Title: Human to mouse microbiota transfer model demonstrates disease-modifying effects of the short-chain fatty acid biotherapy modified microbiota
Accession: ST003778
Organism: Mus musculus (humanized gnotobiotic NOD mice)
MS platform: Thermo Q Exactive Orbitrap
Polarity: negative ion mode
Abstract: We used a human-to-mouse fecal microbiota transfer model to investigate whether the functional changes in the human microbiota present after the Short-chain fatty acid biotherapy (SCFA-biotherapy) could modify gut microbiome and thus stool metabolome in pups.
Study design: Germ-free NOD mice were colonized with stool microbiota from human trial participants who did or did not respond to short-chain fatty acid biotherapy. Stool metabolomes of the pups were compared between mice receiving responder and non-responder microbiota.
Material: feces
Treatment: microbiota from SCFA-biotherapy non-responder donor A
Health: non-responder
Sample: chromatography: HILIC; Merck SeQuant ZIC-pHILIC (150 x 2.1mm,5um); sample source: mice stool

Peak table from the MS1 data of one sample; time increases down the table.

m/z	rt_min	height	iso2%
432.199	15.88	5.3e5	-
228.063	15.88	3.6e5	-
212.044	15.90	8.7e5	-
205.035	15.93	3.7e5	-
263.077	15.94	4.9e5	-
218.013	15.96	1.3e6	-
273.157	15.96	1.2e6	-
181.014	15.96	6.1e5	-
433.193	15.96	5.6e5	-
373.093	15.96	4.6e5	-
416.189	16.02	3.8e5	-
391.172	16.04	4.3e5	-
349.161	16.05	9.3e5	-
195.030	16.05	4.6e5	-
182.009	16.05	4.2e5	-
282.065	16.07	5.8e5	-
388.183	16.07	4.0e5	-
228.172	16.08	9.0e5	-
265.057	16.08	6.2e5	-
258.062	16.10	9.3e5	-
305.082	16.10	8.0e5	-
232.029	16.10	6.4e5	-
291.072	16.10	6.1e5	-
331.163	16.10	4.1e5	-
289.153	16.10	3.5e5	-
286.060	16.11	1.1e6	-
317.146	16.11	8.7e5	-
261.062	16.11	4.9e5	-
239.034	16.11	4.8e5	-
293.046	16.13	5.7e5	-
226.047	16.13	3.8e5	-
244.141	16.14	1.6e6	-
289.139	16.14	8.3e5	-
157.014	16.14	4.3e5	-
281.126	16.14	4.2e5	-
432.174	16.16	1.5e6	-
90.971	16.16	1.2e6	-
379.064	16.16	3.8e5	-
240.051	16.17	1.4e6	-
204.981	16.17	7.9e5	-
240.018	16.17	7.7e5	-
217.139	16.17	5.5e5	-
221.012	16.17	5.5e5	-
285.061	16.17	5.1e5	-
259.024	16.17	4.1e5	-
327.156	16.19	8.9e5	-
255.051	16.19	8.7e5	-
321.087	16.19	3.8e5	-
212.023	16.20	7.5e5	-
132.067	16.23	2.4e6	-
167.997	16.28	1.5e6	-
333.082	16.28	1.2e6	-
90.971	16.28	1.2e6	-
307.115	16.30	6.3e5	-
145.014	16.30	6.2e5	-
173.009	16.30	4.7e5	-
421.140	16.30	3.8e5	-
259.141	16.31	1.2e6	-
145.062	16.31	4.2e5	-
287.149	16.33	3.6e5	-
230.151	16.33	3.5e5	-
433.181	16.36	1.0e6	-
260.137	16.36	7.1e5	-
300.013	16.36	4.8e5	-
247.031	16.36	3.4e5	-
262.057	16.37	2.8e6	-
290.087	16.37	4.7e5	-
230.030	16.39	2.2e6	-
90.971	16.39	1.2e6	-
168.030	16.39	7.6e5	-
103.010	16.39	3.4e5	-
232.130	16.40	1.6e6	-
324.130	16.40	3.4e5	-
260.125	16.42	1.5e6	-
302.147	16.42	8.6e5	-
293.099	16.42	6.9e5	-
381.214	16.42	4.2e5	-
287.135	16.45	1.0e6	-
130.525	16.45	4.3e5	-
315.131	16.46	9.1e5	-
204.913	16.46	3.8e5	-
298.080	16.46	3.8e5	-
260.034	16.48	2.3e6	-
276.072	16.48	2.0e6	-
421.098	16.48	4.4e5	-
216.028	16.49	7.4e5	-
297.990	16.49	3.6e5	-
314.028	16.49	3.6e5	-
327.083	16.51	2.5e6	-
274.141	16.51	2.2e6	-
322.078	16.51	9.4e5	-
320.844	16.51	4.1e5	-
323.146	16.51	4.0e5	-
251.140	16.53	6.3e5	-
97.984	16.54	3.6e5	-
261.145	16.56	7.8e5	-
131.035	16.56	6.1e5	-
312.097	16.56	5.5e5	-
274.105	16.57	1.6e6	-
162.947	16.57	1.4e6	-
187.025	16.57	8.2e5	-
295.130	16.59	1.3e6	-
203.067	16.59	6.5e5	-
202.120	16.60	2.4e6	-
367.198	16.60	4.8e5	-
161.009	16.60	4.6e5	-
154.915	16.62	2.3e6	-
216.916	16.62	1.4e6	-
238.859	16.62	1.3e6	-
200.903	16.62	6.8e5	-
177.931	16.62	4.5e5	-
156.913	16.62	4.0e5	-
353.072	16.63	2.0e6	-
156.939	16.63	4.6e5	-
436.773	16.65	4.1e5	-
352.088	16.66	5.6e5	-
176.986	16.66	4.1e5	-
469.203	16.66	3.6e5	-
503.161	16.68	1.5e6	-
90.971	16.68	1.2e6	-
336.818	16.68	1.1e6	-
276.853	16.68	5.8e5	-
139.503	16.68	5.6e5	-
220.887	16.69	2.5e6	-
260.906	16.69	1.8e6	-
182.931	16.69	1.3e6	-
280.013	16.69	1.3e6	-
292.827	16.69	5.3e5	-
217.005	16.69	3.8e5	-
138.941	16.71	1.2e6	-
163.025	16.71	5.1e5	-
398.817	16.71	4.5e5	-
285.086	16.72	5.1e5	-
118.958	16.74	1.9e6	-
260.041	16.74	9.0e5	-
172.917	16.75	1.7e6	-
254.861	16.75	6.1e5	-
489.303	16.75	5.1e5	-
273.061	16.77	1.2e6	-
90.971	16.77	1.2e6	-
227.020	16.77	6.3e5	-
403.184	16.77	3.7e5	-
374.773	16.77	3.4e5	-
247.130	16.78	2.1e6	-
389.159	16.78	9.8e5	-
229.046	16.78	7.5e5	-
222.885	16.78	3.6e5	-
298.862	16.80	1.0e6	-
394.184	16.80	4.6e5	-
541.117	16.80	3.5e5	-
217.119	16.81	1.7e6	-
451.328	16.81	1.1e6	-
200.942	16.81	7.1e5	-
255.075	16.83	4.1e5	-
250.093	16.83	3.9e5	-
90.971	16.85	1.2e6	-
230.126	16.85	1.1e6	-
193.035	16.85	8.2e5	-
279.018	16.88	1.2e6	-
245.125	16.88	9.2e5	-
677.496	16.88	3.9e5	-
446.189	16.89	5.7e5	-
194.997	16.89	4.8e5	-
513.329	16.91	6.0e5	-
713.473	16.91	5.6e5	-
241.002	16.95	6.2e5	-
487.305	16.97	1.5e6	-
287.053	16.97	8.9e5	-
306.113	16.97	4.6e5	-
289.152	16.98	1.5e6	-
418.183	16.98	5.2e5	-
90.971	17.01	1.3e6	-
217.035	17.01	7.4e5	-
225.099	17.01	4.1e5	-
277.140	17.03	8.7e5	-
345.027	17.03	7.3e5	-
433.194	17.04	5.8e5	-
455.189	17.04	4.7e5	-
452.332	17.06	3.5e5	-
351.039	17.09	5.1e5	-
377.086	17.09	3.9e5	-
263.115	17.10	1.4e6	-
339.129	17.10	1.1e6	-
393.058	17.10	1.0e6	16
357.101	17.10	4.8e5	-
515.125	17.10	3.6e5	-
335.158	17.13	5.0e5	-
317.108	17.13	3.5e5	-
450.209	17.15	2.0e6	-
291.156	17.16	9.6e5	-
665.214	17.16	9.1e5	-
389.168	17.18	2.4e6	-
400.147	17.18	4.3e5	-
191.020	17.20	8.5e5	-
419.178	17.20	7.5e5	-
438.125	17.21	5.1e5	-
322.078	17.23	1.3e6	-
488.308	17.23	4.5e5	-
390.171	17.23	4.1e5	-
290.097	17.27	3.8e5	-
380.077	17.29	1.1e6	-
325.108	17.29	4.0e5	-
220.094	17.29	3.7e5	-
289.093	17.33	2.8e6	-
451.192	17.33	1.7e6	-
345.108	17.35	1.0e6	-
462.192	17.35	4.4e5	-
226.036	17.38	5.3e5	-
461.189	17.44	1.9e6	-
179.056	17.44	6.6e5	-
411.107	17.44	6.0e5	-
289.140	17.44	5.3e5	-
740.494	17.44	3.7e5	-
420.156	17.45	2.4e6	6
351.098	17.45	1.0e6	-
398.193	17.45	4.1e5	-
262.057	17.45	3.8e5	-
251.140	17.47	4.7e5	-
424.196	17.50	3.8e5	-
190.051	17.52	5.1e5	-
329.132	17.52	4.8e5	-
278.045	17.52	4.1e5	-
198.041	17.52	3.8e5	-
341.109	17.53	9.1e5	-
275.089	17.59	5.8e5	8
463.204	17.62	3.7e5	-
456.136	17.64	5.6e5	-
319.162	17.69	3.2e6	-
251.023	17.69	6.0e5	-
436.194	17.69	3.5e5	-
203.104	17.72	1.5e6	-
340.125	17.72	5.2e5	-
333.142	17.73	5.5e5	-
320.166	17.73	5.1e5	-
233.114	17.73	4.2e5	-
213.007	17.76	9.3e5	7
534.157	17.76	4.3e5	-
295.049	17.79	1.1e6	-
96.970	17.81	5.9e5	-
274.105	17.81	4.6e5	-
389.168	17.82	1.1e6	-
318.131	17.82	4.4e5	-
305.147	17.87	5.5e5	-
377.168	17.89	8.2e5	-
246.062	17.90	3.8e5	-
259.046	17.90	3.5e5	-
379.093	17.95	1.5e6	-
178.966	17.95	9.8e5	-
225.040	17.98	2.7e6	2
203.056	17.98	3.4e5	-
152.986	17.99	5.5e5	-
263.041	17.99	4.7e5	-
241.035	18.04	6.0e5	-
379.172	18.04	4.8e5	-
380.076	18.06	1.7e6	7
243.018	18.17	2.1e6	4
225.007	18.17	2.0e6	-
514.325	18.17	1.0e6	-
96.960	18.21	9.3e5	-
381.108	18.23	2.3e6	-
100.986	18.27	2.4e6	-
96.960	18.29	1.4e6	-
244.167	18.32	1.4e6	-
168.981	18.35	1.7e6	5
357.140	18.38	9.1e5	-
253.002	18.40	6.0e5	-
154.015	18.41	4.0e5	-
241.002	18.43	8.4e5	-
244.046	18.43	7.1e5	-
96.960	18.46	2.5e6	-
189.040	18.46	4.9e5	-
297.065	18.54	6.6e5	-
286.023	18.58	3.8e5	-
173.009	18.66	6.0e5	-
281.033	18.66	5.4e5	-
205.035	18.66	5.3e5	-
268.046	18.69	5.0e5	-
279.018	18.71	1.9e6	-
182.997	18.71	9.4e5	-
222.992	18.71	5.7e5	-
96.969	18.71	5.7e5	-
232.046	18.71	3.4e5	-
220.976	18.72	6.5e5	5
198.992	18.72	4.4e5	-
88.988	18.74	9.2e5	-
301.023	18.74	8.1e5	13
118.942	18.76	2.3e6	-
175.025	18.76	2.2e6	-
285.028	18.76	1.4e6	-
313.068	18.76	6.5e5	18
208.976	18.76	3.9e5	-
111.009	18.76	3.4e5	-
194.927	18.77	2.0e6	-
152.918	18.77	9.6e5	-
216.909	18.77	8.1e5	-
158.934	18.79	4.2e5	-
234.992	18.80	4.9e5	-
147.030	18.80	4.3e5	-
355.034	18.80	4.3e5	-
249.007	18.80	3.6e5	-
96.970	18.82	6.8e5	-
264.018	18.85	5.1e5	-
349.162	19.11	1.6e6	-
317.051	19.11	6.2e5	-
381.108	19.21	1.0e6	-
210.992	19.25	2.0e6	-
261.007	19.32	2.0e6	4
254.013	19.44	9.9e5	-
317.147	19.50	1.1e6	3
168.981	19.61	1.5e6	6
302.052	19.69	1.8e6	-
489.303	19.74	3.9e5	-
515.328	19.74	3.7e5	-
397.103	19.74	3.5e5	-
96.970	19.77	6.3e5	-
211.025	19.96	3.5e5	-
234.992	19.98	4.1e5	-
313.156	19.99	6.1e5	-
208.976	20.07	3.8e5	-
96.960	20.10	1.4e6	-
288.036	20.12	2.0e6	2
96.970	20.12	5.3e5	-
514.324	20.13	1.3e6	-
308.154	20.18	4.0e5	-
307.151	20.24	2.9e6	-
96.970	20.26	5.2e5	-
96.970	20.34	5.1e5	-
231.992	20.35	7.0e5	5
96.970	20.46	5.4e5	-
334.035	20.49	5.7e5	-
397.103	20.54	1.5e6	6
338.172	20.59	3.6e5	-
96.970	20.62	5.1e5	-
197.009	20.74	2.1e6	2
399.236	20.76	4.6e5	-
487.305	20.78	1.1e6	-
96.970	20.78	5.7e5	-
740.494	20.78	3.9e5	-
713.473	20.78	3.5e5	-
409.220	20.79	4.9e5	-
96.970	20.81	6.1e5	-
245.012	20.82	7.6e5	4
344.182	20.85	9.0e5	-
355.210	20.85	7.4e5	-
201.136	20.87	4.6e5	-
351.204	20.93	4.0e5	-
203.140	20.93	3.6e5	-
429.247	20.95	3.8e5	-
326.172	21.04	8.2e5	-
467.224	21.04	3.7e5	-
327.204	21.07	1.7e6	2
427.231	21.09	6.6e5	-
416.204	21.13	1.0e6	7
225.124	21.15	3.6e5	-
303.146	21.17	4.3e5	-
229.119	21.18	5.1e5	-
360.177	21.18	4.0e5	-
345.178	21.24	1.1e6	-
342.167	21.32	2.4e6	2
435.209	21.37	1.8e6	4
237.124	21.38	5.9e5	-
244.167	21.45	8.9e5	-
255.146	21.45	3.5e5	-
131.082	21.46	5.0e5	-
227.115	21.49	8.4e5	-
287.136	21.49	7.7e5	8
96.970	21.49	5.2e5	-
301.140	21.55	4.6e5	-
339.129	21.57	7.0e5	10
96.970	21.59	5.4e5	-
116.928	21.76	8.4e5	-
96.970	21.81	5.3e5	-
96.970	21.90	5.8e5	-
222.915	21.93	4.4e5	-
273.157	22.14	4.5e5	-
183.125	22.15	1.2e6	-
203.089	22.18	5.8e5	15
451.328	22.20	7.3e5	-
313.186	22.20	4.3e5	-
347.161	22.20	4.0e5	-
713.473	22.20	3.6e5	-
219.066	22.22	1.5e6	-
371.218	22.22	6.6e5	-
229.080	22.22	4.7e5	-
185.091	22.23	8.2e5	-
96.970	22.26	7.1e5	-
172.958	22.40	4.8e5	-
96.970	22.60	6.4e5	-
330.980	22.69	4.8e5	9
270.959	22.74	7.7e5	9
261.007	22.74	5.9e5	4
96.970	22.81	5.9e5	-
222.915	23.00	4.8e5	-
96.970	23.05	5.5e5	-
96.970	23.16	5.8e5	-
96.970	23.43	6.1e5	-
173.079	23.43	3.6e5	-
213.084	23.44	5.0e5	16
173.092	23.44	4.9e5	-
347.216	23.46	1.2e6	-
